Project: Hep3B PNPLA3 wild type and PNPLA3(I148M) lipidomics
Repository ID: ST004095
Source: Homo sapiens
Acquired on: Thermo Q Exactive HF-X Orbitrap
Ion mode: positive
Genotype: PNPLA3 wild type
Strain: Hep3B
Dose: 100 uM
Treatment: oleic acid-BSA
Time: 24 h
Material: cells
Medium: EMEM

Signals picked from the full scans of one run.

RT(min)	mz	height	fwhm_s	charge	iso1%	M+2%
20.42	883.774	3.4e6	10	1	70	-
20.42	834.755	2.3e6	5	-	-	-
20.42	1477.083	1.9e6	5	-	-	-
20.42	963.905	1.8e6	12	-	-	-
20.42	759.672	1.4e6	7	-	-	-
20.43	668.616	2.2e6	20	-	-	-
20.43	990.849	1.7e6	4	-	-	-
20.45	1054.879	7.9e6	5	1	69	-
20.45	944.826	5.4e6	5	1	65	-
20.45	887.788	5.2e6	4	-	-	-
20.45	881.109	2.9e6	4	-	-	-
20.45	909.729	2.9e6	5	1	81	-
20.45	985.881	2.7e6	20	-	-	-
20.46	1821.586	2.7e6	6	1	127	-
20.46	896.595	2.4e6	5	-	-	-
20.46	871.256	1.4e6	3	-	-	-
20.46	215.944	1.3e6	5	-	-	-
20.48	1824.601	6.8e6	11	-	-	-
20.48	918.810	5.7e6	7	1	66	-
20.48	1712.492	3.8e6	3	1	117	-
20.48	863.710	3.8e6	3	-	-	-
20.48	1739.511	3.5e6	3	1	67	-
20.48	617.549	1.7e6	5	-	-	-
20.48	215.692	1.6e6	3	-	-	-
20.49	883.715	3.9e6	6	1	64	-
20.49	855.424	2.8e6	5	-	-	-
20.49	614.484	2.0e6	19	-	-	-
20.49	215.698	1.6e6	6	-	-	-
20.49	215.948	1.5e6	4	-	-	-
20.49	704.629	1.2e6	12	-	-	-
20.51	1795.568	3.1e6	5	1	72	-
20.51	684.612	2.8e6	18	-	-	-
20.52	901.857	1.6e6	6	-	-	-
20.54	932.776	5.0e6	5	-	-	-
20.54	665.597	4.6e6	24	-	-	-
20.54	591.532	4.1e6	8	1	47	-
20.54	815.708	3.3e6	3	-	-	-
20.54	1835.599	2.8e6	7	1	153	-
20.54	893.800	2.5e6	5	-	-	-
20.54	687.630	2.3e6	19	-	-	-
20.54	729.656	2.2e6	17	-	-	-
20.54	663.453	1.8e6	17	-	-	-
20.54	570.457	1.8e6	20	-	-	-
20.55	1823.598	5.3e6	11	-	-	-
20.55	1825.606	4.3e6	11	-	-	-
20.55	746.659	2.3e6	19	-	-	-
20.55	658.510	1.3e6	13	-	-	-
20.57	999.777	6.2e6	5	1	73	42
20.57	961.821	5.7e6	5	1	69	31
20.57	1849.613	5.3e6	5	1	90	-
20.57	1020.891	2.8e6	4	1	74	-
20.57	969.955	2.7e6	5	-	-	-
20.57	1875.633	1.5e6	5	1	113	-
20.57	988.877	1.5e6	5	-	-	-
20.58	1034.873	6.9e6	5	1	66	-
20.58	699.603	2.9e6	20	1	59	-
20.58	244.707	2.1e6	5	-	-	-
20.58	666.601	2.0e6	19	-	-	-
20.58	683.657	2.0e6	19	-	-	-
20.58	970.943	1.7e6	5	-	-	-
20.58	719.649	1.6e6	10	-	-	-
20.60	653.550	4.9e6	11	1	61	-
20.60	993.862	2.4e6	4	-	-	-
20.60	1919.610	2.0e6	4	-	-	-
20.60	238.203	2.0e6	8	-	-	-
20.60	1019.876	1.9e6	4	-	-	-
20.60	238.210	1.6e6	4	-	-	-
20.60	384.326	1.3e6	5	-	-	-
20.61	1008.857	7.7e6	5	1	54	-
20.61	973.762	5.4e6	4	1	97	-
20.61	1786.591	5.1e6	9	-	-	-
20.61	935.804	4.6e6	5	1	73	-
20.61	1861.615	4.4e6	8	1	134	-
20.61	944.288	2.8e6	4	-	-	-
20.63	723.600	2.7e6	19	-	-	-
20.63	274.274	2.3e6	21	-	-	-
20.64	824.768	7.9e6	3	-	-	-
20.64	369.351	7.4e6	3	-	-	-
20.64	923.744	7.0e6	4	-	-	-
20.64	966.847	3.5e6	4	-	-	-
20.67	225.706	5.6e6	6	-	-	-
20.67	944.859	4.6e6	5	-	-	-
20.67	225.951	4.0e6	5	-	-	-
20.67	225.957	3.8e6	5	-	-	-
20.69	885.790	7.3e6	5	-	-	-
20.69	225.700	5.6e6	7	-	-	-
20.69	225.828	2.7e6	4	-	-	-
20.70	902.652	5.7e6	5	-	-	-
20.72	604.509	3.4e6	4	-	-	-
20.73	859.772	4.5e6	5	-	-	-
20.73	219.196	4.2e6	5	-	-	-
20.73	219.447	2.7e6	7	-	-	-
20.74	870.250	6.1e6	5	-	-	-
20.74	885.457	5.4e6	6	-	-	-
20.74	219.202	4.1e6	6	-	-	-
20.76	302.794	3.1e6	11	-	-	-
20.76	1741.526	2.3e6	8	-	-	-
20.76	302.788	1.9e6	11	-	-	-
20.78	858.089	7.5e6	4	1	50	-
20.78	843.575	6.6e6	5	1	48	-
20.78	631.564	3.1e6	12	-	-	-
20.78	212.943	3.0e6	4	-	-	-
20.78	212.692	2.8e6	5	-	-	-
20.79	1689.496	3.2e6	4	-	-	-
20.81	523.472	4.4e6	4	-	-	-
20.81	817.887	2.1e6	4	-	-	-
20.81	482.405	1.6e6	19	-	-	-
20.82	1697.556	7.7e6	4	1	110	59
20.82	978.847	7.3e6	6	1	73	-
20.82	575.502	7.2e6	8	1	45	-
20.82	606.553	5.9e6	5	-	-	-
20.82	580.534	5.4e6	9	-	-	-
20.82	992.864	2.6e6	7	1	96	-
20.82	907.818	2.0e6	5	-	-	-
20.82	871.716	2.0e6	4	-	-	-
20.84	914.818	7.0e6	4	1	85	-
20.84	629.550	6.9e6	7	1	42	-
20.84	1813.614	6.7e6	6	1	119	-
20.84	601.518	6.5e6	3	-	-	-
20.84	932.829	4.0e6	14	1	54	-
20.84	687.631	2.8e6	21	-	-	-
20.84	1767.544	2.5e6	5	-	-	-
20.85	1723.569	7.5e6	5	1	143	71
20.85	958.845	4.7e6	4	1	54	-
20.86	1839.630	4.2e6	6	1	119	-
20.86	897.728	1.8e6	5	-	-	-
20.86	719.648	1.4e6	14	-	-	-
20.88	565.518	7.9e6	5	1	48	-
20.88	658.595	1.8e6	15	-	-	-
20.89	1001.794	3.6e6	4	1	65	-
20.89	1892.667	3.5e6	4	1	97	-
20.89	681.581	3.5e6	5	1	62	-
20.89	1865.646	3.1e6	4	1	123	81
20.89	963.837	2.6e6	3	-	-	-
20.89	949.759	1.6e6	4	-	-	-
20.89	438.379	1.1e6	6	-	-	-
20.91	862.784	7.7e6	4	1	65	-
20.91	933.787	6.7e6	7	1	56	-
20.91	1815.624	6.3e6	10	1	123	83
20.91	959.802	6.2e6	6	1	73	-
20.91	1853.646	6.1e6	10	1	131	105
20.91	1879.660	4.1e6	6	1	143	89
20.91	972.857	3.8e6	4	-	-	-
20.91	937.762	2.9e6	4	-	-	-
20.91	1036.887	2.8e6	4	-	-	-
20.91	655.566	2.2e6	7	-	-	-
20.91	683.657	1.9e6	55	-	-	-
20.91	1918.683	1.8e6	3	-	-	-
20.91	419.315	1.8e6	15	-	-	-
20.91	911.805	1.5e6	7	-	-	-
20.91	229.210	1.4e6	4	-	-	-
20.91	701.583	1.4e6	11	-	-	-
20.91	584.473	9.7e5	11	-	-	-
20.91	565.566	8.5e5	12	-	-	-
20.92	1827.630	7.5e6	6	1	116	89
20.92	1801.617	7.1e6	7	1	130	85
20.92	690.618	3.8e6	4	-	-	-
20.92	684.611	2.2e6	20	-	-	-
20.92	1011.878	1.6e6	4	-	-	-
20.92	600.467	1.2e6	13	-	-	-
20.94	964.908	1.0e6	13	-	-	-
20.95	911.745	4.7e6	6	1	62	44
20.95	891.716	4.6e6	5	-	-	-
20.95	914.817	4.6e6	5	-	-	-
20.95	891.901	3.6e6	4	-	-	-
20.95	1768.556	3.1e6	3	1	104	84
20.95	222.700	2.1e6	6	-	-	-
20.95	222.706	1.5e6	8	-	-	-
20.95	222.951	1.4e6	4	-	-	-
20.95	1565.406	1.2e6	6	-	-	-
20.97	718.645	2.8e6	19	-	-	-
20.98	883.101	3.8e6	4	-	-	-
20.98	1742.537	3.7e6	4	1	90	50
20.98	898.634	3.6e6	4	-	-	-
20.98	589.518	2.5e6	9	-	-	-
20.98	899.650	2.5e6	4	-	-	-
20.98	884.090	2.2e6	4	-	-	-
20.98	666.657	2.0e6	54	-	-	-
20.98	452.394	9.9e5	9	-	-	-
20.98	730.658	8.4e5	7	-	-	-
21.00	716.633	5.5e6	5	1	36	-
21.00	885.731	5.0e6	6	1	64	-
21.00	563.503	4.3e6	7	1	43	-
21.00	872.274	3.5e6	5	-	-	-
21.00	1563.401	2.7e6	6	1	111	-
21.00	1717.528	2.4e6	3	-	-	-
21.00	967.879	2.3e6	8	-	-	-
21.00	707.601	1.6e6	7	-	-	-
21.00	216.196	1.4e6	5	-	-	-
21.00	540.447	1.3e6	10	-	-	-
21.00	848.770	1.1e6	14	-	-	-
21.01	1685.551	6.3e6	4	1	110	74
21.01	700.606	1.6e6	12	-	-	-
21.01	556.441	1.3e6	15	-	-	-
21.01	1030.878	1.2e6	5	-	-	-
21.01	512.300	7.8e5	5	-	-	-
21.01	1779.610	6.6e5	5	-	-	-
21.03	1011.833	5.5e6	5	1	77	26
21.03	663.453	2.1e6	17	-	-	-
21.03	1062.904	1.9e6	5	1	64	-
21.03	1027.808	1.5e6	4	1	90	-
21.03	580.537	1.4e6	5	-	-	-
21.04	952.832	6.4e6	5	1	61	-
21.04	933.787	4.4e6	5	-	-	-
21.04	894.811	3.0e6	4	1	58	-
21.04	729.657	2.2e6	13	-	-	-
21.04	859.714	2.2e6	5	-	-	-
21.04	630.618	1.5e6	4	-	-	-
21.04	537.487	1.5e6	5	-	-	-
21.04	658.509	1.4e6	16	-	-	-
21.04	747.664	9.4e5	5	-	-	-
21.06	723.601	3.7e6	19	1	49	-
21.06	1001.793	3.6e6	4	-	-	-
21.06	1036.890	3.4e6	5	1	76	-
21.06	274.274	2.2e6	56	-	-	-
21.06	702.535	1.3e6	9	-	-	-
21.06	282.278	1.1e6	14	-	-	-
21.06	1051.913	9.9e5	5	-	-	-
21.06	1027.912	8.6e5	4	-	-	-
21.07	704.630	1.1e6	15	-	-	-
21.07	881.829	1.1e6	4	-	-	-
21.09	1893.677	4.0e6	4	1	157	-
21.09	1867.660	3.2e6	4	1	166	-
21.09	994.877	2.7e6	4	1	83	-
21.09	614.484	1.7e6	252	-	-	-
21.09	1842.650	1.2e6	4	-	-	-
21.12	204.959	6.6e6	4	-	-	-
21.12	204.847	5.2e6	4	-	-	-
21.12	205.070	4.7e6	4	-	-	-
21.12	971.880	4.3e6	6	1	96	-
21.12	232.707	3.6e6	7	-	-	-
21.12	204.853	3.1e6	4	-	-	-
21.12	232.958	2.5e6	5	-	-	-
21.12	205.076	2.5e6	4	-	-	-
21.13	923.592	7.2e6	4	-	-	-
21.13	940.219	7.1e6	4	-	-	-
21.13	232.714	3.8e6	6	-	-	-
21.13	204.965	3.8e6	4	-	-	-
21.13	232.965	2.3e6	5	-	-	-
21.14	202.068	7.3e6	5	-	-	-
21.14	939.209	5.6e6	6	-	-	-
21.14	922.597	5.5e6	6	-	-	-
21.14	201.957	5.2e6	5	-	-	-
21.14	202.074	4.3e6	5	-	-	-
21.14	1823.610	3.4e6	5	-	-	-
21.16	202.180	4.5e6	5	-	-	-
21.16	302.789	2.3e6	11	-	-	-
21.16	214.477	2.0e6	7	-	-	-
21.17	896.925	7.1e6	5	1	58	-
21.17	912.844	6.9e6	6	-	-	-
21.17	960.860	4.5e6	7	1	85	-
21.17	913.861	4.3e6	6	-	-	-
21.17	925.763	3.8e6	5	-	-	-
21.17	226.210	2.8e6	5	-	-	-
21.17	226.461	2.3e6	5	-	-	-
21.17	226.454	2.3e6	6	-	-	-
21.19	1797.592	3.9e6	5	-	-	-
21.19	226.204	3.6e6	5	-	-	-
21.21	214.468	5.1e6	13	-	-	-
21.21	1528.406	2.2e6	7	-	-	-
21.22	214.464	5.2e6	11	-	-	-
21.22	302.793	2.0e6	13	-	-	-
21.24	871.248	5.2e6	5	-	-	-
21.24	886.484	4.8e6	6	-	-	-
21.24	1744.559	4.3e6	4	1	154	-
21.24	1501.384	4.3e6	6	-	-	-
21.24	887.499	3.4e6	6	-	-	-
21.24	219.700	3.1e6	5	-	-	-
21.24	872.237	2.9e6	6	-	-	-
21.24	219.706	2.8e6	6	-	-	-
21.24	219.951	2.2e6	4	-	-	-
21.24	219.957	1.9e6	6	-	-	-
21.24	640.603	1.9e6	9	-	-	-
21.25	934.842	6.6e6	5	1	58	28
21.26	1719.545	5.0e6	4	-	-	-
21.26	899.745	4.7e6	7	1	65	-
21.26	1475.368	3.6e6	4	1	77	-
21.26	213.202	1.7e6	4	-	-	-
21.26	213.196	1.5e6	5	-	-	-
21.28	908.826	5.8e6	4	1	68	-
21.28	980.864	5.1e6	5	1	49	-
21.28	1502.387	5.0e6	6	1	73	-
21.28	845.567	2.6e6	5	-	-	-
21.28	1754.618	2.3e6	3	-	-	-
21.30	1315.202	5.4e6	5	1	100	45
21.30	873.729	4.6e6	4	1	68	-
21.30	935.802	3.1e6	5	1	64	-
21.30	860.126	2.6e6	4	-	-	-
21.30	995.881	2.5e6	5	-	-	-
21.30	701.586	9.1e5	7	-	-	-
21.31	1859.725	2.8e6	3	1	125	99
21.31	1237.155	2.7e6	4	1	78	-
21.31	994.878	2.4e6	5	-	-	-
21.31	1013.847	2.2e6	4	1	92	-
21.31	671.574	1.9e6	4	-	-	-
21.31	1834.707	1.6e6	4	-	-	-
21.31	287.273	1.4e6	4	-	-	-
21.31	285.242	7.2e5	12	-	-	-
21.31	1871.689	5.9e5	7	-	-	-
21.33	1807.691	5.6e6	4	1	139	105
21.33	1289.188	5.0e6	6	1	101	55
21.33	614.587	3.0e6	4	-	-	-
21.33	987.833	2.8e6	6	1	75	-
21.33	1341.220	2.2e6	4	1	124	64
21.33	961.817	2.0e6	9	1	71	-
21.33	1194.112	1.9e6	4	-	-	-
21.33	243.211	1.6e6	4	-	-	-
21.33	680.480	1.5e6	16	1	57	-
21.33	257.226	1.5e6	4	-	-	-
21.33	367.336	1.4e6	4	-	-	-
21.33	215.179	1.1e6	4	-	-	-
21.33	273.185	9.4e5	6	-	-	-
21.33	246.101	8.7e5	17	-	-	-
21.33	1885.727	8.0e5	5	1	119	105
21.33	1003.809	7.5e5	6	1	80	-
21.33	273.257	7.1e5	4	-	-	-
21.33	259.242	6.4e5	6	-	-	-
21.34	949.818	6.0e6	4	1	70	31
21.34	916.832	3.8e6	5	1	81	-
21.34	746.658	3.5e6	20	-	-	-
21.34	724.605	3.1e6	14	1	26	-
21.34	968.866	2.6e6	8	1	70	-
21.34	383.367	2.5e6	4	1	27	-
21.34	697.590	1.9e6	4	1	67	-
21.34	965.794	1.7e6	4	1	63	-
21.34	570.457	1.7e6	18	-	-	-
21.34	658.509	1.3e6	28	-	-	-
21.34	1252.173	1.2e6	4	-	-	-
21.34	540.447	1.1e6	15	-	-	-
21.34	746.563	9.7e5	12	-	-	-
21.34	537.535	9.7e5	9	-	-	-
21.34	644.493	8.9e5	12	-	-	-
21.34	688.520	7.6e5	6	-	-	-
21.34	246.243	7.2e5	12	-	-	-
21.34	1039.911	7.0e5	4	-	-	-
21.34	279.232	6.3e5	10	-	-	-
21.34	665.459	6.2e5	9	-	-	-
21.34	1020.899	6.0e5	9	-	-	-
21.34	424.363	5.8e5	11	-	-	-
21.35	876.801	4.9e6	15	1	57	-
21.35	645.581	2.4e6	6	1	45	-
21.35	1000.891	2.1e6	7	1	57	-
21.35	871.772	1.5e6	4	-	-	-
21.35	383.330	1.4e6	6	-	-	-
21.35	1846.680	1.1e6	9	1	64	-
21.35	977.793	8.1e5	7	-	-	-
21.35	504.041	8.0e5	12	-	-	-
21.35	527.435	6.8e5	6	-	-	-
21.35	231.093	5.6e5	11	-	-	-
21.37	850.784	2.3e6	17	1	58	-
21.37	1367.233	1.4e6	6	1	99	68
21.37	954.845	9.2e5	6	1	83	-
21.37	1567.432	7.8e5	5	1	90	-
21.37	1037.852	6.7e5	4	-	-	-
21.37	211.133	6.3e5	12	-	-	-
21.38	890.817	5.8e6	5	1	56	-
21.38	974.873	5.4e6	6	1	75	21
21.38	1820.666	3.1e6	4	1	61	-
21.38	700.607	1.6e6	16	-	-	-
21.38	617.550	1.1e6	7	1	63	-
21.38	589.555	1.1e6	5	-	-	-
21.38	1393.249	8.0e5	4	1	128	-
21.38	1038.914	6.6e5	11	-	-	-
21.38	229.708	6.5e5	6	-	-	-
21.38	1857.681	5.9e5	5	-	-	-
21.40	970.879	8.1e6	12	1	80	-
21.40	1006.879	7.9e6	7	1	70	-
21.40	723.602	6.0e6	15	-	-	-
21.40	862.822	5.8e6	5	1	52	-
21.40	939.778	4.9e6	6	1	56	28
21.40	927.040	1.4e6	5	-	-	-
21.40	1420.269	1.3e6	4	-	-	-
21.40	1619.464	1.1e6	4	1	125	68
21.40	1593.446	1.1e6	10	1	121	63
21.40	943.851	8.7e5	5	-	-	-
21.40	234.097	8.7e5	16	-	-	-
21.40	928.057	8.2e5	5	-	-	-
21.40	911.751	8.1e5	5	-	-	-
21.40	739.574	7.5e5	8	-	-	-
21.40	786.599	7.0e5	6	-	-	-
21.40	228.196	5.5e5	10	-	-	-
21.40	674.618	5.5e5	11	-	-	-
21.41	619.566	7.0e6	6	1	46	8
21.41	1793.647	2.4e6	5	1	151	81
21.41	864.797	1.4e6	7	1	67	-
21.41	584.473	1.2e6	15	-	-	-
21.43	913.762	4.2e6	6	1	69	24
21.43	591.535	3.6e6	8	1	40	-
21.43	1767.633	2.4e6	5	1	132	75
21.43	1060.926	2.1e6	8	1	98	63
21.43	1039.865	1.4e6	6	1	76	-
21.43	900.678	1.2e6	4	-	-	-
21.43	760.673	8.9e5	9	-	-	-
21.43	739.702	6.3e5	13	-	-	-
21.43	1910.713	5.6e5	6	-	-	-
21.43	714.659	5.6e5	7	-	-	-
21.44	948.857	5.4e6	5	1	73	23
21.44	563.539	1.8e6	6	1	43	-
21.44	1027.912	1.0e6	13	-	-	-
21.44	1883.696	6.0e5	7	-	-	-
